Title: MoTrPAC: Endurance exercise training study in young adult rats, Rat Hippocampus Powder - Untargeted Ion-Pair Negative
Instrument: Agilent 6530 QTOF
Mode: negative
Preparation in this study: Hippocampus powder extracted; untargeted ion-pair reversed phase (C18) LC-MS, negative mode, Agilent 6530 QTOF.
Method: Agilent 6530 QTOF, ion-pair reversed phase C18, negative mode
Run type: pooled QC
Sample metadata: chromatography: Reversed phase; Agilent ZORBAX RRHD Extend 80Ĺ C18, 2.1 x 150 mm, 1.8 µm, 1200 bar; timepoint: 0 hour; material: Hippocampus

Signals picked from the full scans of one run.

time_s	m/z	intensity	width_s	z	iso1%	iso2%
74	1035.226	1.0e3	6	-	-	-
74	895.316	1.0e3	4	-	-	-
74	419.184	8.7e2	6	-	-	-
75	721.182	2.4e3	4	-	-	-
75	846.195	2.3e3	5	-	-	-
75	971.211	2.0e3	4	-	-	-
75	778.140	1.9e3	4	1	28	-
75	521.033	1.8e3	8	-	-	-
75	771.064	1.8e3	6	-	-	-
75	1015.255	1.7e3	5	-	-	-
75	1123.261	1.6e3	6	-	-	-
75	785.190	1.6e3	3	-	-	-
75	1028.167	1.5e3	5	-	-	-
75	646.048	1.3e3	4	-	-	-
75	508.127	1.2e3	4	-	-	-
75	792.244	1.2e3	4	-	-	-
75	765.229	1.0e3	5	-	-	-
76	741.146	2.4e3	4	-	-	-
76	873.231	2.3e3	4	-	-	-
76	1089.153	1.8e3	5	-	-	-
76	998.245	1.7e3	4	1	48	52
76	966.135	1.1e3	4	-	-	-
76	662.015	9.0e2	4	-	-	-
76	411.981	6.9e2	7	-	-	-
76	1005.315	6.7e2	4	-	-	-
77	793.193	2.4e3	6	-	-	-
77	1137.251	2.1e3	4	-	-	-
77	214.049	2.0e3	8	-	-	-
77	1043.219	1.8e3	3	-	-	-
77	911.134	1.7e3	4	-	-	-
77	918.206	1.7e3	5	-	-	-
77	1130.180	1.5e3	6	-	-	-
77	374.037	1.4e3	5	-	-	-
77	346.094	1.2e3	5	-	-	-
77	794.209	1.1e3	5	-	-	-
77	396.020	9.9e2	5	-	-	-
77	242.961	9.4e2	5	-	-	-
77	115.921	9.4e2	7	-	-	-
78	667.156	2.3e3	3	-	-	-
78	432.131	2.2e3	6	-	-	-
78	786.119	2.1e3	5	-	-	-
78	668.176	1.9e3	6	-	-	-
78	1011.221	1.8e3	3	-	-	-
78	761.190	1.7e3	4	-	-	-
78	643.249	1.6e3	4	-	-	-
78	132.924	1.3e3	6	-	-	-
78	769.279	1.3e3	5	-	-	-
78	652.103	1.2e3	4	-	-	-
78	924.260	1.1e3	3	-	-	-
78	527.086	8.9e2	5	-	-	-
78	605.198	8.8e2	5	-	-	-
78	720.163	8.6e2	4	-	-	-
78	997.227	7.9e2	4	-	-	-
78	1042.204	7.6e2	5	-	-	-
79	511.161	2.1e3	4	-	-	-
79	543.163	2.0e3	5	-	-	-
79	554.158	1.8e3	6	-	-	-
79	547.169	1.5e3	4	-	-	-
79	892.259	1.4e3	4	-	-	-
79	380.091	1.1e3	4	-	-	-
79	99.926	9.4e2	6	-	-	-
79	799.248	9.0e2	4	-	-	-
80	628.176	1.4e3	5	-	-	-
80	790.229	8.8e2	4	-	-	-
80	767.241	7.0e2	6	-	-	-
81	452.137	2.0e3	4	-	-	-
81	614.190	8.6e2	5	-	-	-
82	466.125	1.4e3	7	-	-	-
82	665.214	9.6e2	5	-	-	-
82	1081.936	7.7e2	4	-	-	-
83	1079.944	8.3e2	15	-	-	-
85	242.079	8.9e2	14	-	-	-
85	139.985	7.4e2	8	-	-	-
85	611.144	6.9e2	23	-	-	-
86	464.097	1.8e3	14	-	-	-
86	59.015	1.1e3	8	-	-	-
86	867.086	7.7e2	13	-	-	-
86	506.142	7.5e2	10	-	-	-
87	806.066	1.2e3	15	-	-	-
87	279.074	7.5e2	9	-	-	-
88	486.079	1.2e3	9	-	-	-
88	116.072	1.1e3	9	-	-	-
88	909.137	9.3e2	16	-	-	-
88	669.144	9.0e2	11	-	-	-
88	784.084	8.7e2	11	-	-	-
88	951.178	7.9e2	12	-	-	-
88	588.145	7.1e2	7	-	-	-
88	158.939	6.8e2	7	-	-	-
89	812.083	8.2e2	16	-	-	-
89	1013.027	6.8e2	11	-	-	-
90	969.066	1.4e3	14	-	-	-
90	649.079	1.2e3	15	-	-	-
90	217.003	7.7e2	7	-	-	-
90	689.208	6.6e2	6	-	-	-
90	1144.018	6.5e2	9	-	-	-
91	627.097	1.9e3	15	-	-	-
91	459.046	1.1e3	8	-	-	-
91	953.096	9.8e2	15	-	-	-
91	788.182	9.4e2	11	-	-	-
91	198.075	8.7e2	11	-	-	-
91	665.048	8.5e2	15	-	-	-
91	985.036	7.0e2	12	-	-	-
91	1136.158	7.0e2	9	-	-	-
91	925.102	6.9e2	10	-	-	-
92	931.119	1.3e3	13	-	-	-
92	323.078	1.3e3	11	-	-	-
92	647.164	1.0e3	11	-	-	-
92	973.163	9.9e2	9	-	-	-
92	995.145	9.8e2	8	-	-	-
92	585.051	9.7e2	15	-	-	-
92	887.154	9.6e2	10	-	-	-
92	1105.982	8.3e2	9	-	-	-
92	1152.125	7.3e2	11	-	-	-
93	605.116	1.7e3	11	-	-	-
93	790.100	1.5e3	14	-	-	-
93	810.161	1.3e3	10	-	-	-
93	947.082	1.0e3	15	-	-	-
93	1072.138	9.2e2	13	-	-	-
93	987.040	8.5e2	9	-	-	-
93	1094.116	8.4e2	8	-	-	-
93	1050.152	8.4e2	7	-	-	-
93	966.002	7.6e2	14	-	-	-
93	834.062	7.3e2	7	-	-	-
93	792.014	6.8e2	10	-	-	-
93	1030.088	6.8e2	11	-	-	-
93	542.003	6.6e2	11	-	-	-
94	607.035	1.2e3	13	-	-	-
94	786.014	1.1e3	11	-	-	-
94	949.006	1.0e3	8	-	-	-
94	828.051	9.3e2	15	-	-	-
94	623.001	9.1e2	15	-	-	-
94	927.021	9.0e2	12	-	-	-
94	1088.104	8.4e2	11	-	-	-
94	1008.110	7.7e2	4	-	-	-
94	1111.990	7.7e2	12	-	-	-
94	1052.065	7.7e2	14	-	-	-
94	460.000	7.2e2	14	-	-	-
95	444.032	2.0e3	9	-	-	-
95	768.117	1.7e3	14	-	-	-
95	1132.067	1.3e3	14	-	-	-
95	239.938	1.2e3	13	-	-	-
95	807.984	1.1e3	8	-	-	-
95	748.053	1.1e3	7	-	-	-
95	400.983	1.0e3	14	-	-	-
95	726.066	9.0e2	11	-	-	-
95	1068.039	9.0e2	13	-	-	-
95	785.997	8.4e2	13	-	-	-
95	1046.058	8.3e2	11	-	-	-
95	948.995	8.1e2	12	-	-	-
95	518.060	7.3e2	6	-	-	-
95	889.075	7.1e2	13	-	-	-
95	883.048	6.7e2	7	-	-	-
96	140.012	2.5e3	16	-	-	-
96	466.014	1.8e3	11	-	-	-
96	281.031	1.8e3	13	-	-	-
96	970.983	1.3e3	6	-	-	-
96	982.994	1.2e3	29	-	-	-
96	629.017	1.0e3	11	-	-	-
96	991.052	9.2e2	11	-	-	-
96	933.026	8.3e2	17	-	-	-
96	563.984	7.2e2	10	-	-	-
96	986.944	7.0e2	9	-	-	-
96	1154.038	6.7e2	11	-	-	-
97	303.013	1.8e3	16	-	-	-
97	243.063	1.0e3	17	-	-	-
97	302.064	9.4e2	5	-	-	-
97	770.033	9.2e2	14	-	-	-
97	401.988	8.3e2	16	-	-	-
97	764.019	8.1e2	14	-	-	-
97	823.948	6.9e2	8	-	-	-
97	905.029	6.8e2	12	-	-	-
97	841.929	6.5e2	6	-	-	-
98	601.018	7.8e2	13	-	-	-
98	982.024	7.5e2	11	-	-	-
98	114.934	6.7e2	14	-	-	-
99	194.906	1.1e3	8	-	-	-
100	422.963	6.8e2	8	-	-	-
101	117.929	1.2e3	27	-	-	-
101	585.965	9.4e2	9	-	-	-
101	955.967	8.3e2	15	-	-	-
101	577.945	7.5e2	28	-	-	-
103	639.976	6.8e2	11	-	-	-
103	495.942	6.6e2	7	-	-	-
105	319.078	1.2e3	4	-	-	-
105	1062.016	7.0e2	10	-	-	-
106	230.047	1.2e3	10	-	-	-
106	488.012	1.2e3	11	-	-	-
106	483.989	1.0e3	26	-	-	-
106	482.983	1.0e3	6	-	-	-
106	701.933	7.1e2	6	-	-	-
107	477.065	1.0e3	10	-	-	-
107	481.993	8.3e2	14	-	-	-
107	148.044	7.6e2	10	-	-	-
107	409.012	7.6e2	5	-	-	-
107	491.015	7.4e2	11	-	-	-
107	1051.959	7.0e2	13	-	-	-
108	470.041	1.5e3	12	-	-	-
108	563.995	1.3e3	16	-	-	-
108	388.037	1.2e3	9	-	-	-
108	646.001	1.1e3	12	-	-	-
